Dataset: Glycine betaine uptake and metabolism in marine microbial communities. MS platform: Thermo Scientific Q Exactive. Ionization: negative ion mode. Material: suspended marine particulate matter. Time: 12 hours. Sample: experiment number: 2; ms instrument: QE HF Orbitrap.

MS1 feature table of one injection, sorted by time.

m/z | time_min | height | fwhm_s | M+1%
144.975 | 3.77 | 7.9e4 | 10 | -
76.969 | 3.79 | 1.0e5 | 7 | -
100.039 | 3.79 | 8.7e4 | 12 | -
112.998 | 3.81 | 1.5e5 | 74 | -
112.985 | 3.81 | 1.4e5 | 16 | -
440.861 | 3.81 | 1.3e5 | 12 | -
61.027 | 3.82 | 3.7e5 | 8 | -
101.023 | 3.82 | 1.3e5 | 10 | -
162.959 | 3.85 | 5.4e5 | 274 | -
60.967 | 3.87 | 2.1e5 | 11 | -
129.055 | 3.88 | 8.0e4 | 4 | -
110.975 | 3.90 | 3.8e5 | 13 | -
92.049 | 3.90 | 1.2e5 | 27 | -
61.017 | 3.93 | 4.2e5 | 15 | -
60.980 | 3.95 | 3.2e5 | 41 | -
82.953 | 3.95 | 2.2e5 | 21 | -
228.003 | 3.95 | 1.9e5 | 20 | -
88.003 | 3.96 | 9.2e4 | 9 | -
103.998 | 3.98 | 1.8e5 | 56 | -
115.039 | 3.99 | 1.1e5 | 17 | -
162.067 | 4.01 | 1.7e5 | 9 | -
147.067 | 4.01 | 9.3e4 | 7 | -
171.102 | 4.03 | 8.7e4 | 7 | -
440.861 | 4.06 | 1.7e5 | 35 | -
99.925 | 4.06 | 1.0e5 | 8 | -
90.970 | 4.07 | 1.7e5 | 66 | -
227.201 | 4.09 | 1.3e5 | 52 | -
129.055 | 4.10 | 1.1e5 | 13 | -
506.833 | 4.10 | 8.8e4 | 9 | -
138.038 | 4.10 | 7.7e4 | 12 | -
227.999 | 4.12 | 2.3e5 | 23 | -
72.008 | 4.12 | 1.7e5 | 17 | -
239.140 | 4.12 | 1.2e5 | 11 | -
145.051 | 4.15 | 5.6e5 | 4 | -
148.051 | 4.15 | 3.2e5 | 10 | -
131.035 | 4.15 | 3.1e5 | 10 | -
99.019 | 4.15 | 3.0e5 | 4 | -
186.006 | 4.15 | 3.0e5 | 15 | -
186.078 | 4.15 | 3.0e5 | 8 | -
110.035 | 4.15 | 3.0e5 | 8 | -
150.066 | 4.15 | 2.6e5 | 6 | -
111.055 | 4.15 | 2.5e5 | 18 | -
189.077 | 4.15 | 1.6e5 | 13 | -
96.008 | 4.15 | 1.2e5 | 22 | -
65.013 | 4.17 | 4.2e5 | 15 | -
68.013 | 4.17 | 3.7e5 | 24 | -
92.024 | 4.18 | 5.2e5 | 7 | -
82.029 | 4.18 | 4.0e5 | 6 | -
120.056 | 4.18 | 3.8e5 | 5 | -
163.062 | 4.18 | 3.0e5 | 8 | -
138.066 | 4.18 | 2.7e5 | 5 | -
124.051 | 4.18 | 2.0e5 | 24 | -
100.039 | 4.18 | 1.9e5 | 12 | -
95.024 | 4.18 | 1.6e5 | 12 | -
111.019 | 4.18 | 1.2e5 | 11 | -
129.091 | 4.18 | 1.1e5 | 41 | -
146.072 | 4.18 | 1.1e5 | 9 | -
61.027 | 4.20 | 3.1e5 | 43 | -
141.000 | 4.20 | 1.1e5 | 11 | -
123.055 | 4.25 | 2.6e5 | 43 | -
60.967 | 4.25 | 2.4e5 | 15 | -
60.956 | 4.26 | 3.3e5 | 81 | -
194.905 | 4.26 | 1.5e5 | 24 | -
177.001 | 4.28 | 8.9e4 | 6 | -
146.024 | 4.29 | 1.1e5 | 17 | -
155.018 | 4.29 | 9.2e4 | 11 | -
339.904 | 4.31 | 5.5e5 | 54 | -
138.019 | 4.31 | 1.2e5 | 9 | -
154.086 | 4.31 | 1.0e5 | 11 | -
239.140 | 4.32 | 1.4e5 | 27 | -
107.024 | 4.32 | 9.5e4 | 8 | -
61.002 | 4.34 | 5.1e5 | 4 | -
76.969 | 4.36 | 1.2e5 | 24 | -
117.018 | 4.36 | 1.1e5 | 19 | -
89.023 | 4.42 | 9.7e4 | 14 | -
114.935 | 4.43 | 6.2e5 | 9 | -
87.008 | 4.43 | 1.3e5 | 28 | -
65.013 | 4.45 | 2.5e5 | 5 | -
61.998 | 4.45 | 2.3e5 | 20 | -
112.998 | 4.45 | 1.2e5 | 29 | -
105.935 | 4.45 | 8.7e4 | 11 | -
336.328 | 4.47 | 1.3e5 | 13 | -
61.010 | 4.47 | 1.3e5 | 8 | -
227.998 | 4.48 | 2.0e5 | 7 | -
99.019 | 4.48 | 8.8e4 | 8 | -
118.040 | 4.50 | 5.9e5 | 5 | -
131.035 | 4.50 | 5.9e5 | 5 | -
120.056 | 4.50 | 5.8e5 | 5 | -
171.067 | 4.50 | 5.1e5 | 4 | -
186.078 | 4.50 | 4.5e5 | 5 | -
157.051 | 4.50 | 4.4e5 | 5 | -
133.051 | 4.50 | 3.6e5 | 5 | -
159.067 | 4.50 | 3.1e5 | 6 | -
136.051 | 4.50 | 3.0e5 | 11 | -
163.062 | 4.50 | 2.9e5 | 5 | -
175.062 | 4.50 | 2.4e5 | 10 | -
162.067 | 4.50 | 2.1e5 | 15 | -
177.078 | 4.50 | 1.5e5 | 5 | -
96.056 | 4.50 | 1.4e5 | 5 | -
124.051 | 4.51 | 9.6e4 | 6 | -
